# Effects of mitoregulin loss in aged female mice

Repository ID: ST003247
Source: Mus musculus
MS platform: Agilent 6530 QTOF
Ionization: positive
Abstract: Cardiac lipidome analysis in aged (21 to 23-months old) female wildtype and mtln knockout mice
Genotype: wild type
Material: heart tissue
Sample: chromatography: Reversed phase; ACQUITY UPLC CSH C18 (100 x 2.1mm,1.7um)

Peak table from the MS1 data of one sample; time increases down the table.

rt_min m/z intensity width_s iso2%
1.10 746.981 8.3e3 32 -
1.10 669.457 7.4e3 27 -
1.10 297.106 6.4e3 6 -
1.10 478.977 5.2e3 18 -
1.10 613.396 4.0e3 15 -
1.10 717.960 3.9e3 16 -
1.10 240.194 3.8e3 7 -
1.10 432.784 3.6e3 4 -
1.10 448.793 3.2e3 31 -
1.10 231.153 3.1e3 6 -
1.10 542.001 2.3e3 13 -
1.10 345.487 2.1e3 21 -
1.10 483.648 1.9e3 7 -
1.10 254.209 1.8e3 4 -
1.11 219.095 1.5e4 8 -
1.11 186.058 6.7e3 16 -
1.11 454.816 5.4e3 9 -
1.11 314.201 5.3e3 7 -
1.11 534.834 3.8e3 11 -
1.11 455.811 2.0e3 4 -
1.13 739.973 1.6e4 14 -
1.13 498.324 1.0e4 12 -
1.13 334.732 9.8e3 13 -
1.13 341.089 6.5e3 7 -
1.13 508.327 3.8e3 18 -
1.13 370.491 3.7e3 16 -
1.13 225.131 3.1e3 6 -
1.13 484.827 2.1e3 7 -
1.13 940.575 2.1e3 24 -
1.13 356.215 1.9e3 4 -
1.13 734.429 1.8e3 11 -
1.14 491.289 1.9e4 6 -
1.14 627.387 1.7e4 39 -
1.14 344.212 1.5e4 25 -
1.14 364.191 1.1e4 6 35
1.14 689.965 7.9e3 26 -
1.14 447.789 7.3e3 21 -
1.14 360.577 5.5e3 45 -
1.14 460.982 4.9e3 14 -
1.14 981.568 4.0e3 11 -
1.14 718.461 3.9e3 15 -
1.14 785.480 3.7e3 9 -
1.14 747.985 3.6e3 34 -
1.14 908.620 2.9e3 10 -
1.14 401.199 2.7e3 4 -
1.14 308.879 2.6e3 5 -
1.14 353.089 2.5e3 4 -
1.14 669.957 2.3e3 23 -
1.15 540.862 1.2e4 45 -
1.15 924.615 1.1e4 11 32
1.15 263.123 5.1e3 12 -
1.15 440.799 4.8e3 8 -
1.15 616.334 3.8e3 9 -
1.15 727.423 3.7e3 23 -
1.15 741.474 3.2e3 19 -
1.15 225.195 2.5e3 5 -
1.15 642.850 2.5e3 7 -
1.15 380.890 2.4e3 6 -
1.15 664.386 2.1e3 4 -
1.15 426.319 1.6e3 9 -
1.16 798.535 3.2e3 18 -
1.16 368.346 2.1e3 8 -
1.17 650.288 2.1e4 7 -
1.17 537.260 1.9e4 11 -
1.17 473.288 1.3e4 11 -
1.17 662.407 1.0e4 17 -
1.18 547.286 2.1e4 11 -
1.18 462.273 8.7e3 27 -
1.18 668.297 1.6e3 7 -
1.20 635.315 1.9e4 9 16
1.20 474.284 1.2e4 15 -
1.20 362.227 5.4e3 9 -
1.20 1079.709 4.4e3 33 -
1.20 528.295 3.0e3 5 -
1.20 256.179 3.0e3 9 -
1.20 656.293 2.6e3 11 -
1.20 709.306 2.4e3 8 -
1.20 458.257 2.3e3 11 -
1.20 677.328 2.1e3 7 -
1.21 1140.641 8.2e3 11 25
1.21 277.106 6.6e3 16 -
1.21 368.280 4.7e3 11 -
1.21 436.251 4.0e3 11 -
1.21 633.301 2.3e3 6 -
1.22 798.520 3.0e3 6 -
1.22 269.111 2.9e3 9 -
1.22 285.290 2.2e3 9 -
1.22 145.049 2.0e3 13 -
1.22 1323.803 2.0e3 9 -
1.22 484.255 2.0e3 4 -
1.23 135.080 2.1e4 16 -
1.23 854.410 7.3e3 15 -
1.23 530.345 3.9e3 9 -
1.23 1334.891 3.8e3 23 42
1.23 533.319 3.1e3 14 -
1.23 531.280 2.3e3 5 -
1.24 279.123 5.4e3 14 -
1.24 835.425 4.1e3 14 -
1.24 580.360 3.1e3 17 -
1.24 147.065 2.4e3 12 -
1.26 483.251 5.8e3 16 -
1.26 367.105 5.0e3 20 -
1.26 127.039 4.8e3 12 -
1.26 1080.713 3.0e3 31 -
1.26 372.290 2.5e3 9 -
1.26 251.127 2.3e3 14 -
1.26 388.252 2.0e3 14 -
1.27 250.118 1.5e4 10 -
1.27 459.250 1.3e4 21 -
1.27 476.269 6.7e3 21 -
1.27 344.275 5.0e3 11 -
1.27 1309.786 4.9e3 10 33
1.27 664.328 4.1e3 9 -
1.27 299.200 1.9e3 5 -
1.28 332.873 6.6e3 13 -
1.28 894.568 6.4e3 19 31
1.28 448.283 4.4e3 23 -
1.29 374.261 4.9e3 11 -
1.29 431.966 1.9e3 19 -
1.29 819.002 1.7e3 23 -
1.30 532.322 1.3e4 18 -
1.30 797.507 1.2e4 20 -
1.30 797.993 6.1e3 19 -
1.30 681.359 1.6e3 6 -
1.31 532.666 2.8e3 14 -
1.31 677.416 2.2e3 16 -
1.33 409.342 6.2e3 12 -
1.33 527.857 2.5e3 5 -
1.34 796.989 1.2e4 19 -
1.34 431.294 9.1e3 18 -
1.34 288.289 7.9e3 19 -
1.34 661.387 2.9e3 13 -
1.34 398.999 2.3e3 18 -
1.34 774.978 1.7e3 16 -
1.35 531.663 1.3e4 21 -
1.35 750.527 3.2e3 19 -
1.35 469.978 3.1e3 21 -
1.35 541.854 2.6e3 26 -
1.35 727.440 2.4e3 4 -
1.36 375.768 2.2e4 16 -
1.36 528.307 3.0e3 13 -
1.36 250.848 2.1e3 11 -
1.36 441.303 2.0e3 5 -
1.36 450.276 1.8e3 11 -
1.37 702.955 1.5e4 16 -
1.37 1448.923 8.6e3 12 43
1.37 743.450 3.3e3 11 -
1.37 466.778 2.6e3 11 -
1.37 421.223 2.4e3 18 -
1.37 930.545 2.2e3 15 -
1.37 546.672 2.2e3 29 -
1.37 289.293 2.1e3 14 -
1.37 860.460 1.9e3 9 -
1.37 676.424 1.9e3 18 -
1.39 446.275 2.1e4 11 -
1.39 468.973 1.6e4 14 -
1.39 429.228 1.2e4 12 -
1.39 447.259 6.5e3 26 -
1.39 353.755 3.3e3 12 -
1.39 458.250 2.3e3 6 -
1.39 420.278 2.1e3 9 -
1.39 402.228 2.0e3 9 -
1.39 557.861 1.9e3 11 -
1.39 385.203 1.9e3 9 -
1.39 899.513 1.7e3 16 -
1.39 390.254 1.7e3 7 -
1.40 362.989 1.3e4 16 -
1.40 363.243 1.2e4 16 -
1.40 647.369 1.2e4 9 39
1.40 262.840 5.1e3 11 -
1.40 742.476 5.0e3 10 -
1.40 465.778 4.9e3 10 -
1.40 372.741 4.5e3 11 -
1.40 351.979 2.7e3 15 -
1.40 744.466 2.6e3 9 -
1.40 263.507 2.1e3 9 -
1.40 373.247 2.0e3 8 -
1.40 443.209 1.9e3 7 -
1.40 356.345 1.7e3 9 -
1.41 371.743 9.4e3 11 -
1.41 600.263 2.8e3 27 -
1.41 324.190 2.7e3 9 -
1.41 727.449 1.8e3 4 -
1.42 911.567 3.0e3 50 -
1.42 830.529 3.0e3 9 48
1.42 363.745 2.3e3 15 -
1.42 335.133 2.1e3 6 -
1.42 381.222 1.6e3 6 -
1.43 474.266 1.7e4 10 -
1.43 370.295 1.6e4 10 -
1.43 245.110 1.1e4 10 -
1.43 373.243 2.0e3 6 -
1.43 354.258 1.9e3 9 -
1.43 246.121 1.8e3 11 -
1.45 632.878 1.2e4 9 -
1.45 363.490 5.4e3 16 -
1.45 544.328 3.9e3 10 -
1.45 596.906 2.6e3 13 -
1.45 422.257 1.8e3 4 -
1.45 574.875 1.8e3 10 -
